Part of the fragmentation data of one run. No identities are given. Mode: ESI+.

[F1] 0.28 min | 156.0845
68.0560 [5] 70.0709 [9] 81.0507 [15] 82.0590 [33] 83.0655 [45] 84.0694 [7] 93.0502 [51] 95.0659 [18] 110.0757 [100] 111.0588 [6] 111.0797 [8] 113.0119 [4]

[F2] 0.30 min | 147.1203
67.0613 [3] 84.0501 [35] 84.0862 [100] 85.0353 [2] 85.0523 [2] 85.0909 [5] 87.0466 [2] 100.1175 [7] 133.0388 [2]

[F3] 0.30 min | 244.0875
84.0499 [14] 84.0866 [28] 112.0553 [20] 116.0759 [16] 119.0225 [17] 126.9777 [12] 131.0247 [17] 143.0253 [22] 144.9868 [13] 145.9887 [12] 147.0184 [12] 153.0146 [10] 154.9721 [14] 155.0854 [13] 161.0320 [14] 162.9981 [100] 164.0007 [16] 164.9963 [34] 172.0971 [18] 172.9831 [26] 173.0320 [14] 174.9802 [11] 188.0894 [11] 189.0130 [20] 190.1087 [15] 190.9933 [88] 191.0918 [20] 191.9937 [25] 192.9928 [43] 195.0414 [12] 200.9784 [27] 202.9756 [16] 218.9871 [65] 219.9880 [26] 220.9838 [33] 244.0848 [17]

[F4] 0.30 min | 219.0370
83.0032 [5] 101.0133 [63] 102.0151 [5] 103.0111 [10] 105.0070 [3] 111.0085 [9] 113.0129 [19] 119.0236 [85] 120.0260 [9] 121.0212 [12] 123.0113 [4] 129.0080 [77] 130.0092 [8] 131.0231 [33] 133.0217 [4] 133.0389 [5] 137.0340 [31] 139.0321 [3] 141.0089 [5] 143.0232 [27] 144.0307 [3] 144.9884 [4] 147.0184 [100] 148.0197 [10] 149.0179 [12] 149.0334 [12] 155.0242 [6] 159.0189 [7] 161.0337 [25] 162.0370 [4] 162.9985 [11] 165.0281 [8] 173.0331 [10] 177.0278 [5] 189.0396 [4] 190.9930 [6]

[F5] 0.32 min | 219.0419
83.0036 [9] 84.9647 [10] 101.0136 [67] 102.0143 [4] 103.0117 [6] 111.0090 [8] 113.0126 [15] 119.0236 [93] 120.0248 [9] 121.0213 [13] 123.0102 [5] 129.0081 [75] 130.0088 [8] 131.0072 [11] 131.0235 [30] 132.0244 [5] 133.0219 [5] 137.0340 [27] 138.0345 [5] 139.0319 [4] 143.0235 [24] 144.0238 [4] 147.0187 [100] 148.0205 [9] 149.0181 [14] 149.0334 [16] 155.0240 [7] 159.0187 [8] 161.0340 [27] 162.9989 [19] 164.9960 [7] 165.0295 [6] 173.0327 [9] 177.0280 [7] 189.0410 [5] 190.9930 [11]

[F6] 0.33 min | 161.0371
68.9876 [13] 84.0487 [6] 84.0857 [5] 84.9679 [10] 85.0191 [22] 86.9970 [35] 87.0185 [7] 87.9988 [6] 88.9963 [8] 98.9809 [11] 100.0315 [5] 101.0126 [10] 101.0667 [10] 103.0298 [59] 105.0089 [44] 105.0266 [12] 113.0124 [7] 115.0295 [30] 119.0222 [16] 121.0394 [70] 123.0180 [20] 125.0212 [8] 131.0235 [37] 133.0400 [100] 134.0416 [15] 135.0356 [6] 137.0344 [8] 143.0229 [11] 144.0526 [6] 149.0346 [15] 150.0339 [5] 151.0502 [46] 152.0524 [5] 156.0580 [5] 156.9791 [9] 161.0352 [11]

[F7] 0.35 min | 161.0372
68.9881 [16] 70.0710 [7] 84.9680 [10] 85.0174 [29] 86.9978 [46] 87.0182 [8] 88.9973 [8] 97.0204 [7] 98.9788 [12] 101.0141 [10] 101.0640 [6] 103.0288 [70] 104.0285 [10] 105.0080 [45] 105.0271 [12] 106.0076 [9] 107.0067 [13] 113.0120 [18] 115.0296 [46] 119.0225 [15] 121.0206 [11] 121.0398 [68] 122.0389 [7] 123.0200 [13] 123.0373 [12] 128.9891 [9] 131.0229 [41] 132.0281 [8] 133.0397 [100] 134.0408 [7] 143.0216 [9] 149.0346 [37] 150.0324 [9] 151.0486 [48] 152.0515 [8] 161.0344 [15]

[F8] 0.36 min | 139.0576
66.0404 [6] 86.9992 [3] 93.0501 [100] 94.0512 [7] 95.0663 [18] 97.0439 [4] 98.9803 [4] 105.0092 [4] 110.0399 [18] 119.0407 [17] 120.0408 [3] 121.0443 [53] 122.0465 [4] 137.0500 [18] 139.0553 [18]

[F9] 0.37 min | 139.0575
66.0396 [3] 81.0514 [3] 82.0449 [3] 93.0500 [100] 94.0493 [7] 95.0660 [13] 97.0459 [2] 98.9816 [2] 105.0074 [2] 110.0395 [12] 116.9899 [2] 119.0400 [15] 121.0442 [54] 122.0488 [5] 137.0502 [22] 139.0548 [13]

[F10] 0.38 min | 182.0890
77.0451 [5] 91.0596 [100] 92.0627 [5] 95.0544 [39] 96.0572 [2] 103.0604 [5] 105.0491 [13] 107.0540 [19] 109.0696 [4] 113.0150 [2] 117.0626 [3] 118.0707 [7] 119.0540 [74] 120.0562 [5] 123.0488 [51] 124.0516 [3] 131.0234 [4] 136.0805 [67] 137.0849 [4] 147.0484 [7] 149.0323 [4] 153.0178 [3] 165.0600 [3] 171.0283 [2]

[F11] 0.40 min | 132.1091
69.0779 [14] 84.0869 [11] 86.1021 [100] 86.9970 [5] 87.1032 [5] 105.0099 [3] 107.0051 [3] 128.9912 [3]

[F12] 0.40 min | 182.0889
77.0445 [5] 91.0296 [2] 91.0595 [100] 92.0631 [6] 95.0543 [48] 103.0588 [5] 105.0492 [12] 107.0544 [19] 108.0876 [3] 109.0696 [4] 117.0624 [3] 118.0706 [8] 119.0538 [63] 120.0582 [3] 121.0681 [2] 123.0488 [56] 124.0519 [3] 136.0802 [75] 137.0834 [4] 147.0482 [7] 149.0330 [4] 165.0595 [4]

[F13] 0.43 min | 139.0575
66.0400 [4] 68.0564 [2] 82.0459 [2] 92.0287 [3] 93.0502 [100] 94.0514 [7] 95.0650 [13] 97.0460 [3] 110.0404 [16] 111.0407 [2] 119.0401 [20] 120.0263 [2] 120.0437 [3] 121.0446 [57] 122.0469 [5] 137.0502 [30] 139.0544 [14]

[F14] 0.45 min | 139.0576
66.0394 [4] 82.0458 [4] 92.0305 [3] 93.0500 [100] 94.0478 [5] 95.0659 [12] 97.0456 [2] 110.0401 [17] 111.0429 [3] 119.0398 [21] 120.0432 [3] 121.0443 [55] 122.0478 [4] 137.0499 [34] 139.0547 [14]

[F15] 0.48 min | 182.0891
77.0443 [5] 91.0596 [100] 92.0632 [5] 95.0544 [46] 103.0592 [4] 105.0498 [13] 107.0540 [18] 109.0700 [5] 117.0621 [3] 118.0703 [8] 119.0539 [55] 120.0579 [4] 123.0487 [48] 124.0526 [3] 136.0803 [63] 137.0823 [3] 147.0483 [7] 148.0445 [3] 165.0594 [2]

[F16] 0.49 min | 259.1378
84.0496 [7] 84.0866 [100] 86.1013 [67] 101.0135 [6] 104.1131 [7] 110.0779 [6] 114.0596 [12] 119.0226 [12] 123.0986 [6] 128.0739 [8] 129.0094 [8] 130.0539 [12] 130.0911 [9] 131.0267 [8] 132.1071 [60] 137.0486 [6] 142.0547 [13] 143.0248 [12] 147.0185 [19] 152.0332 [8] 158.0331 [8] 159.0166 [9] 161.0748 [6] 162.0661 [7] 166.0918 [7] 168.1048 [7] 170.0861 [40] 173.0366 [8] 195.1155 [45] 213.1287 [40] 214.1310 [6] 215.1377 [7] 229.0459 [14] 231.0266 [6] 254.0575 [10] 259.1345 [6]

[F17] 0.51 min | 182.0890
77.0448 [5] 91.0596 [100] 92.0629 [4] 95.0545 [45] 96.0569 [2] 103.0591 [4] 105.0497 [13] 107.0542 [18] 109.0698 [5] 117.0621 [3] 118.0705 [8] 119.0539 [59] 120.0573 [5] 123.0489 [48] 124.0522 [3] 136.0802 [67] 137.0833 [3] 147.0491 [7] 165.0585 [2]

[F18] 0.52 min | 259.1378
82.0706 [4] 84.0861 [100] 85.0897 [5] 86.1020 [44] 114.0613 [9] 119.0250 [6] 122.1009 [5] 126.0691 [5] 128.0729 [6] 129.0083 [4] 130.0544 [14] 132.1068 [38] 137.0479 [5] 142.0545 [18] 144.0214 [4] 144.0603 [5] 147.0179 [11] 148.0187 [5] 149.0176 [5] 149.0337 [7] 152.0722 [4] 159.0203 [4] 161.0348 [5] 168.1063 [16] 170.0515 [4] 170.0861 [20] 188.0658 [5] 195.1161 [53] 203.0450 [4] 211.0275 [5] 213.1279 [49] 214.1324 [8] 215.1432 [4] 229.0444 [4] 231.0344 [4] 254.0560 [11]

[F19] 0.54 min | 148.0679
84.0506 [100] 84.0864 [96] 85.0915 [9] 86.9969 [6] 91.0600 [28] 105.0078 [5] 133.0554 [7]

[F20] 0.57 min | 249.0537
84.0499 [13] 85.0361 [6] 86.1023 [36] 101.0113 [14] 103.0112 [7] 110.0755 [6] 116.0752 [24] 118.0909 [11] 119.0240 [32] 120.0245 [7] 121.0214 [10] 129.0081 [62] 131.0041 [8] 131.0246 [10] 132.1057 [25] 132.9650 [6] 133.0399 [9] 137.0337 [15] 141.0078 [7] 143.0232 [42] 145.0199 [9] 147.0191 [100] 148.0216 [8] 149.0164 [7] 149.0325 [9] 155.0277 [7] 156.9827 [9] 159.0179 [8] 161.0337 [51] 162.0367 [7] 162.0835 [7] 163.0324 [9] 165.0285 [9] 175.0512 [8] 189.0258 [8] 230.1431 [7]

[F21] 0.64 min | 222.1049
84.0511 [4] 96.0482 [5] 98.9829 [3] 99.0495 [3] 103.0126 [3] 106.0706 [10] 107.0539 [4] 108.0484 [4] 116.0557 [14] 126.0561 [4] 130.0078 [3] 130.0697 [4] 131.0044 [4] 132.0479 [4] 134.0659 [25] 138.0595 [9] 139.0649 [3] 144.0493 [24] 147.0216 [3] 148.0182 [5] 149.0158 [3] 151.0378 [3] 157.0792 [3] 158.0637 [6] 161.0458 [3] 162.0592 [100] 164.0411 [6] 171.0299 [4] 189.0386 [5]

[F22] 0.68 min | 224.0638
84.0866 [2] 85.0332 [2] 91.0600 [2] 106.0706 [5] 107.0539 [3] 116.0537 [13] 125.0752 [2] 134.0648 [25] 135.0664 [2] 136.0445 [2] 138.0599 [7] 144.0496 [20] 162.0592 [100] 163.0616 [8] 164.0384 [11]

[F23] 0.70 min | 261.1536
84.0500 [11] 84.0864 [100] 85.0882 [9] 86.1015 [55] 96.0500 [7] 98.9799 [8] 114.0970 [6] 119.0241 [13] 129.1099 [6] 130.0538 [31] 130.0897 [7] 131.0582 [7] 132.1064 [11] 143.0230 [7] 146.0306 [6] 147.0174 [16] 148.0206 [9] 148.0654 [9] 160.0879 [6] 161.0339 [16] 166.0806 [7] 168.1048 [9] 170.0878 [8] 185.0387 [6] 195.1166 [23] 213.1250 [18] 215.1422 [8] 229.0484 [6] 236.0492 [9] 238.0566 [7] 242.0906 [6] 243.1770 [7] 246.0919 [7] 254.0594 [18] 256.0474 [7] 261.1515 [9]

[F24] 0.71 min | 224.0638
91.0592 [3] 106.0707 [4] 107.0537 [3] 116.0540 [16] 126.0590 [2] 134.0639 [20] 138.0598 [4] 144.0500 [16] 145.0536 [2] 162.0590 [100] 163.0630 [6] 164.0382 [8]

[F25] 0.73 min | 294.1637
84.0512 [12] 88.0451 [27] 97.0323 [8] 110.0731 [11] 116.1091 [8] 126.0601 [22] 136.0822 [12] 138.0598 [100] 144.0692 [31] 144.1062 [18] 162.0581 [16] 168.0683 [11] 175.0474 [11] 176.0259 [8] 194.0333 [11] 196.0506 [34] 202.0791 [7] 204.0190 [12] 218.0308 [7] 220.0482 [9] 222.0285 [37] 224.0421 [10] 225.0420 [7] 230.1429 [14] 236.0434 [20] 238.0616 [25] 240.0392 [40] 241.0439 [11] 242.0356 [7] 248.0455 [8] 250.0253 [31] 251.0247 [10] 252.0236 [21] 264.0372 [22] 266.0511 [13] 270.0342 [9]

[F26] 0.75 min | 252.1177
84.0858 [5] 86.1021 [5] 98.9817 [3] 99.0497 [3] 107.0559 [5] 110.0754 [3] 118.0686 [3] 119.0247 [3] 120.0851 [4] 121.0215 [4] 129.1066 [4] 132.9612 [3] 136.0664 [100] 137.0499 [56] 138.0346 [3] 138.0554 [7] 143.0250 [3] 147.0498 [3] 149.0151 [3] 149.0728 [3] 150.0598 [3] 150.9711 [4] 151.0919 [4] 162.0563 [5] 162.0803 [11] 163.0349 [3] 165.0514 [3] 174.9731 [3] 192.0572 [5] 193.0667 [4] 201.0213 [4] 203.0550 [8] 219.0318 [6] 232.0882 [6]

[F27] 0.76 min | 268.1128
84.0870 [11] 85.0929 [4] 96.0511 [3] 98.0661 [4] 107.0565 [4] 110.0390 [3] 110.0754 [9] 116.0733 [4] 117.0596 [4] 119.0400 [4] 122.0797 [3] 126.0579 [3] 130.0919 [4] 135.0338 [6] 136.0665 [84] 137.0520 [6] 137.0698 [4] 137.1132 [16] 140.0774 [3] 150.0591 [7] 151.0633 [4] 152.0608 [100] 153.0437 [18] 154.0301 [3] 161.0359 [3] 162.0599 [6] 165.0535 [4] 187.0697 [3] 198.0211 [7] 198.9879 [3] 205.1755 [3] 221.1682 [31] 222.1703 [6] 266.1918 [13]

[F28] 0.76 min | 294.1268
84.0510 [9] 84.0871 [9] 88.0450 [33] 96.0476 [8] 98.0655 [11] 109.0345 [8] 116.1082 [7] 126.0587 [29] 130.0525 [6] 136.0792 [10] 138.0594 [100] 144.0704 [31] 144.1067 [19] 146.0661 [8] 160.0330 [7] 162.0587 [19] 194.0350 [13] 196.0479 [16] 204.0177 [18] 210.1173 [7] 212.0433 [7] 222.0276 [31] 223.0306 [9] 224.0283 [7] 230.1431 [10] 231.1461 [6] 236.0442 [21] 238.0540 [8] 240.0376 [23] 248.1487 [6] 250.0237 [25] 251.0250 [11] 258.1413 [7] 264.0390 [16] 265.0394 [6] 270.0325 [7]

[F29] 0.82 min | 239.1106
84.0857 [12] 91.0582 [7] 119.0531 [11] 123.0479 [26] 124.0484 [6] 132.0482 [13] 134.0640 [8] 136.0791 [71] 144.0499 [10] 146.0658 [9] 147.0496 [8] 149.1100 [7] 150.0596 [55] 151.0617 [7] 161.0541 [5] 162.0594 [100] 163.0628 [5] 165.0586 [25] 178.0547 [6] 193.0982 [5]

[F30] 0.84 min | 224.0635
106.0707 [5] 107.0534 [3] 116.0546 [14] 134.0648 [20] 144.0493 [16] 162.0591 [100] 163.0623 [7] 164.0384 [9]

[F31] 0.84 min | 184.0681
56.9489 [3] 91.0600 [13] 95.0557 [3] 97.9741 [10] 104.0560 [5] 110.0646 [2] 113.9683 [8] 116.9772 [2] 118.9464 [3] 119.0552 [4] 120.0487 [6] 123.0477 [4] 131.9802 [5] 136.0811 [7] 138.0611 [9] 141.9619 [3] 148.0434 [100] 149.0451 [5] 150.0591 [5] 151.0488 [2] 154.9646 [3] 166.0535 [20]

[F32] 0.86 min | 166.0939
77.0446 [4] 79.0599 [5] 91.0596 [7] 93.0751 [7] 95.0542 [5] 103.0593 [73] 104.0625 [5] 105.0496 [11] 107.0540 [2] 119.0777 [2] 120.0855 [100] 121.0885 [6]

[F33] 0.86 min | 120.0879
77.0444 [23] 78.0476 [3] 91.0594 [47] 92.0645 [6] 95.0542 [25] 96.0582 [3] 102.0495 [7] 103.0591 [100] 104.0625 [9] 105.0498 [81] 106.0523 [4] 117.0619 [3] 118.0689 [5] 120.0848 [7]

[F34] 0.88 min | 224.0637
106.0705 [3] 107.0552 [3] 116.0546 [10] 134.0647 [19] 144.0494 [16] 162.0593 [100] 163.0612 [7] 164.0387 [8]

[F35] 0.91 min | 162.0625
77.0436 [9] 79.0598 [21] 84.0884 [4] 89.0437 [61] 90.0462 [6] 91.0601 [22] 93.0760 [6] 95.0556 [12] 103.0592 [52] 104.0548 [11] 105.0494 [25] 106.0700 [16] 107.0539 [40] 108.0570 [8] 114.1322 [8] 115.0595 [4] 116.0540 [100] 117.0430 [7] 117.0598 [24] 118.9489 [5] 120.0853 [50] 132.0520 [6] 132.0838 [5] 133.0572 [33] 134.0639 [55] 144.0513 [56] 145.0528 [4] 159.0723 [9] 160.0791 [11]

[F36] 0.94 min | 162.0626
65.0475 [4] 77.0457 [7] 79.0597 [20] 85.0949 [3] 89.0443 [38] 90.0468 [3] 91.0601 [11] 93.0760 [7] 95.0538 [11] 103.0591 [53] 104.0553 [5] 105.0489 [22] 106.0707 [16] 107.0548 [25] 115.0587 [10] 116.0543 [100] 117.0384 [5] 117.0609 [15] 120.0853 [67] 132.0506 [6] 133.0573 [21] 134.0647 [58] 141.0604 [4] 143.0775 [4] 144.0520 [31] 145.0538 [6] 159.0711 [6] 160.0798 [6] 162.0589 [41]

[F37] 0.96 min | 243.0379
84.0869 [5] 93.0774 [3] 116.0538 [8] 120.0846 [14] 127.0527 [9] 134.0634 [17] 135.0685 [3] 144.0491 [12] 150.0583 [4] 151.0611 [5] 152.0732 [3] 153.0641 [3] 162.0594 [100] 163.0618 [5] 166.0895 [4] 172.0060 [3] 175.0300 [3] 185.0486 [3] 190.0213 [12] 193.0332 [3] 200.0059 [3] 208.0341 [17] 212.0248 [3] 218.0131 [5] 226.0414 [9] 236.0261 [8] 238.0061 [6]

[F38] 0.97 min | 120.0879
77.0447 [27] 78.0479 [3] 91.0596 [42] 92.0586 [5] 93.0748 [3] 95.0546 [28] 96.0585 [2] 102.0521 [12] 103.0591 [100] 104.0622 [8] 105.0498 [57] 106.0513 [5] 118.0706 [9] 120.0852 [14]

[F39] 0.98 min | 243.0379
107.0519 [4] 116.0541 [12] 120.0844 [11] 127.0548 [9] 132.0486 [4] 134.0642 [18] 144.0501 [7] 151.0649 [4] 162.0596 [100] 163.0619 [9] 164.0384 [6] 172.0153 [5] 185.0467 [4] 190.0193 [9] 199.0394 [6] 208.0320 [15] 218.0172 [4] 225.0352 [4] 226.0435 [10] 236.0260 [9] 238.0029 [4]

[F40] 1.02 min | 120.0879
65.0463 [2] 77.0439 [28] 78.0500 [3] 80.0556 [2] 91.0599 [48] 93.0627 [4] 93.0749 [7] 95.0541 [41] 96.0574 [3] 102.0523 [10] 103.0591 [100] 104.0623 [13] 105.0498 [76] 106.0533 [4] 118.0699 [14] 120.0851 [22]

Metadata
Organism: Mus musculus
MS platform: impact
Sample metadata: material: feces; method: LC-MS C18 positive ESI, maXis Impact; treatment: Trypanosoma cruzi infection (CL+Luc); health: Chagas disease (infected); extract: 50% methanol; latitude and longitude as deposited: 32.84 N, 117.26 W; time: day 14 post-infection; infection phase: post
